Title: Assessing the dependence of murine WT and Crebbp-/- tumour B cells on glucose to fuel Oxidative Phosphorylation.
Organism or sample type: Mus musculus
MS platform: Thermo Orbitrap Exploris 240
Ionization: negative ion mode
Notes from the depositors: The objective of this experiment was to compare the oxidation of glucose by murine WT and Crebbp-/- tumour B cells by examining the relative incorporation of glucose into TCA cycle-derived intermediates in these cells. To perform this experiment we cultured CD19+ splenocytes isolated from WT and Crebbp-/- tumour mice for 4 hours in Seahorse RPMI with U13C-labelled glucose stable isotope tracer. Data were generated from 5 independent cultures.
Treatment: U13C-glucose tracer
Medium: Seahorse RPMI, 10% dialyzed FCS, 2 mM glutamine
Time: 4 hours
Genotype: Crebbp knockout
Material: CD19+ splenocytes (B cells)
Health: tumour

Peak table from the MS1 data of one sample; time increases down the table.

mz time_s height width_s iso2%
295.034 755 4.7e4 11 -
174.101 755 3.1e4 11 -
235.079 756 7.4e4 13 -
173.958 757 9.0e4 177 -
174.955 757 5.5e4 162 -
89.024 760 4.8e5 6 -
81.046 761 5.4e5 5 -
193.026 762 3.0e4 8 -
81.046 764 5.4e5 7 -
90.971 764 4.1e5 28 -
195.906 766 3.2e5 7 -
272.883 766 2.0e5 7 -
273.883 766 3.5e4 14 -
117.929 769 3.2e5 4 -
114.934 769 1.2e5 4 -
118.927 769 8.3e4 6 -
89.024 772 4.7e5 12 -
81.046 773 5.3e5 6 -
165.058 776 7.5e4 7 -
162.960 777 5.9e4 17 -
81.046 779 5.4e5 21 -
90.971 780 4.2e5 12 -
580.258 782 1.4e5 308 -
179.056 782 1.1e5 5 -
202.072 782 3.2e4 43 -
165.058 787 7.4e4 9 -
90.971 788 4.2e5 10 -
89.024 789 4.9e5 15 -
165.058 791 6.9e4 5 -
89.024 796 5.0e5 11 -
90.971 797 4.4e5 14 -
74.994 799 1.5e5 275 -
165.058 801 7.6e4 14 -
81.046 802 5.2e5 56 -
73.030 804 4.6e5 88 -
272.883 805 3.1e5 5 -
117.929 805 3.1e5 5 -
192.911 805 1.6e5 5 -
114.934 805 1.3e5 5 -
273.883 805 7.3e4 6 -
196.903 805 6.5e4 6 -
118.918 805 5.6e4 5 -
268.071 807 9.3e4 225 -
240.022 807 6.9e4 219 -
266.038 807 6.1e4 197 -
89.024 810 4.9e5 16 -
90.971 813 4.4e5 20 -
106.041 814 4.0e4 7 -
188.954 815 5.8e4 163 -
165.058 816 7.7e4 14 -
114.934 820 5.9e4 5 -
256.891 820 4.4e4 129 -
162.960 823 6.1e4 46 -
164.939 823 4.5e4 123 -
328.925 824 1.2e5 120 -
406.902 824 9.8e4 93 -
148.962 824 3.8e4 177 -
165.058 828 8.5e4 18 -
162.960 832 5.8e4 16 -
89.024 833 5.0e5 28 -
264.037 836 4.3e4 213 -
90.971 837 4.4e5 30 -
250.948 842 1.6e5 129 -
165.058 843 7.4e4 10 -
355.098 843 3.5e4 233 -
172.970 845 1.1e5 119 -
168.961 847 3.8e4 102 -
305.994 848 7.3e4 207 -
96.970 850 5.7e5 9 -
117.929 850 1.2e5 4 -
272.883 850 8.3e4 4 -
162.960 853 8.4e4 20 -
89.024 855 4.8e5 12 -
74.025 856 1.6e5 47 -
165.058 856 7.3e4 8 -
117.929 860 1.2e5 4 -
114.934 860 5.8e4 4 -
228.928 860 3.0e4 89 -
314.886 861 5.4e4 110 -
89.024 862 4.9e5 14 -
90.971 868 4.5e5 41 -
74.025 868 1.5e5 7 -
162.960 868 1.1e5 10 -
94.993 869 3.3e5 121 -
154.960 869 4.3e4 106 -
195.906 872 2.5e5 3 -
272.883 872 1.3e5 3 -
192.911 872 7.5e4 5 -
296.883 874 3.0e4 38 -
162.960 875 1.4e5 7 -
330.009 875 3.1e4 138 -
165.058 876 7.5e4 4 -
206.047 877 1.9e5 255 -
254.919 877 9.4e4 117 -
354.878 878 3.6e4 70 -
280.906 878 3.6e4 108 -
194.952 879 8.5e4 84 -
165.058 880 7.5e4 6 -
156.943 881 1.7e5 217 -
180.958 881 1.6e5 55 -
